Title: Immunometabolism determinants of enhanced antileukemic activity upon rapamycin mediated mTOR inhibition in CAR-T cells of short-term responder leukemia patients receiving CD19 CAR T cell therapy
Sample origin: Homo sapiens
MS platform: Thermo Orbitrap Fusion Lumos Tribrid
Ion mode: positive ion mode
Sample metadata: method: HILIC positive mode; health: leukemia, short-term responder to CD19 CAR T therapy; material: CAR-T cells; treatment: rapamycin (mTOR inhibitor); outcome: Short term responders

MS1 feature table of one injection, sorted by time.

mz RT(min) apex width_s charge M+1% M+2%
234.197 8.28 1.5e5 30 - - -
238.098 8.28 1.4e5 23 - - -
299.010 8.29 4.2e5 34 - - -
301.009 8.29 3.3e5 48 - - -
267.968 8.29 2.6e5 23 - - -
522.355 8.30 1.2e6 4 1 29 -
95.060 8.30 3.0e5 2 - - -
510.355 8.31 2.7e5 4 1 21 -
466.329 8.32 2.0e5 5 1 21 -
510.391 8.33 1.7e5 3 1 40 -
101.107 8.34 3.4e5 2 - - -
182.165 8.34 3.3e5 16 1 11 -
152.047 8.34 1.8e5 58 - - -
518.321 8.34 1.5e5 5 1 52 -
118.086 8.35 1.8e5 37 - - -
300.278 8.35 1.5e5 4 - - -
241.204 8.35 6.4e5 6 2 28 -
481.400 8.35 4.5e5 12 1 45 12
502.292 8.35 2.0e5 5 1 26 -
494.324 8.35 1.6e5 4 - - -
95.060 8.38 3.3e5 9 - - -
482.360 8.39 3.9e5 4 1 26 -
101.107 8.39 3.5e5 4 - - -
269.966 8.39 2.3e5 23 - - -
438.298 8.39 2.1e5 5 1 35 -
261.078 8.39 1.3e5 27 - - -
92.037 8.40 3.6e5 36 - - -
117.113 8.41 2.7e5 21 - - -
236.176 8.42 1.4e5 13 - - -
86.096 8.43 5.4e5 3 - - -
130.159 8.43 4.9e5 4 - - -
75.100 8.43 3.3e5 3 - - -
158.154 8.46 1.4e6 9 1 9 -
124.087 8.47 4.6e5 8 - - -
651.534 8.47 2.3e5 5 1 58 -
482.324 8.48 3.6e5 4 1 24 -
836.542 8.48 2.5e5 5 1 39 -
197.128 8.48 1.8e5 11 - - -
625.519 8.49 7.0e5 5 1 41 -
887.563 8.49 6.3e5 5 1 52 -
